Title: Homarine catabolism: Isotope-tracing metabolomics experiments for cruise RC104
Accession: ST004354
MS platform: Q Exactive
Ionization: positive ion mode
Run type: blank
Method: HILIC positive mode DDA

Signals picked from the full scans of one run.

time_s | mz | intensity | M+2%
86 | 587.2738 | 5.9e3 | -
88 | 410.1654 | 3.5e4 | -
88 | 294.2273 | 1.1e4 | -
88 | 438.1968 | 1.0e4 | -
89 | 348.1685 | 1.6e4 | -
89 | 338.2170 | 1.6e4 | -
89 | 426.1967 | 1.3e4 | -
89 | 353.1237 | 1.3e4 | -
89 | 580.2958 | 7.5e3 | -
89 | 349.2048 | 7.3e3 | -
91 | 514.2858 | 2.2e4 | -
91 | 163.0752 | 1.7e4 | -
91 | 398.1815 | 1.7e4 | -
91 | 273.1669 | 9.6e3 | -
91 | 307.0962 | 8.1e3 | -
93 | 223.0964 | 2.9e4 | -
93 | 249.1694 | 2.0e4 | -
93 | 268.2115 | 1.5e4 | -
93 | 343.0996 | 1.3e4 | -
93 | 538.2855 | 1.3e4 | -
93 | 406.2432 | 1.2e4 | -
93 | 610.3066 | 1.2e4 | -
93 | 172.1695 | 9.9e3 | -
93 | 408.2396 | 8.5e3 | -
93 | 582.2753 | 8.0e3 | -
93 | 548.2695 | 7.5e3 | -
94 | 303.1436 | 3.2e4 | -
94 | 158.1539 | 3.1e4 | -
94 | 177.0545 | 2.5e4 | -
94 | 346.1857 | 1.9e4 | -
94 | 524.2701 | 1.8e4 | -
94 | 318.1544 | 1.5e4 | -
94 | 237.1847 | 1.2e4 | -
94 | 398.2381 | 9.5e3 | -
94 | 364.2135 | 8.7e3 | -
94 | 466.2644 | 8.0e3 | -
94 | 476.2489 | 7.3e3 | -
95 | 378.2119 | 2.0e4 | -
95 | 552.3013 | 1.9e4 | -
95 | 450.2330 | 1.7e4 | -
95 | 191.1641 | 1.2e4 | -
95 | 239.1276 | 1.2e4 | -
95 | 392.2274 | 8.7e3 | -
95 | 464.2125 | 8.6e3 | -
95 | 536.2700 | 7.9e3 | -
95 | 219.1742 | 7.1e3 | -
97 | 276.1440 | 3.4e4 | -
97 | 207.1590 | 2.0e4 | -
97 | 101.0601 | 1.4e4 | -
97 | 506.2596 | 1.3e4 | -
97 | 224.1854 | 1.1e4 | -
97 | 390.2118 | 8.7e3 | -
97 | 394.1704 | 8.6e3 | -
97 | 448.2176 | 8.5e3 | -
97 | 478.2644 | 7.7e3 | -
99 | 396.2225 | 2.7e4 | -
99 | 97.0652 | 2.7e4 | -
99 | 111.0443 | 2.1e4 | -
99 | 149.0597 | 1.9e4 | -
99 | 438.2332 | 1.0e4 | -
99 | 304.1388 | 1.0e4 | -
99 | 174.0842 | 9.7e3 | -
99 | 213.1120 | 9.4e3 | -
99 | 512.2701 | 8.9e3 | -
99 | 105.0338 | 7.7e3 | -
100 | 480.2438 | 3.4e4 | -
100 | 273.2533 | 2.9e4 | -
100 | 155.0702 | 2.2e4 | -
100 | 290.1958 | 2.1e4 | -
100 | 510.2907 | 1.7e4 | -
100 | 364.2326 | 1.5e4 | -
100 | 478.2280 | 1.3e4 | -
100 | 237.1331 | 1.3e4 | -
100 | 362.2169 | 1.3e4 | -
100 | 496.2750 | 1.3e4 | -
100 | 208.1542 | 1.2e4 | -
100 | 332.1701 | 1.2e4 | -
100 | 420.2223 | 1.2e4 | -
100 | 262.1283 | 1.1e4 | -
100 | 87.0446 | 1.1e4 | -
100 | 288.1802 | 9.9e3 | -
100 | 209.1171 | 9.4e3 | -
100 | 157.0859 | 7.1e3 | -
100 | 352.2325 | 6.6e3 | -
101 | 368.2276 | 3.3e4 | -
101 | 408.2225 | 3.1e4 | -
101 | 306.1908 | 2.8e4 | -
101 | 254.1595 | 2.4e4 | -
101 | 169.0858 | 2.4e4 | -
101 | 287.1123 | 2.1e4 | -
101 | 318.1909 | 2.1e4 | -
101 | 358.2431 | 1.9e4 | -
101 | 241.1068 | 1.7e4 | -
101 | 268.1752 | 1.6e4 | -
101 | 327.1410 | 1.5e4 | -
101 | 416.2487 | 1.4e4 | -
101 | 222.1334 | 1.4e4 | -
101 | 310.1857 | 1.3e4 | -
101 | 227.1276 | 1.3e4 | -
101 | 363.2158 | 1.2e4 | -
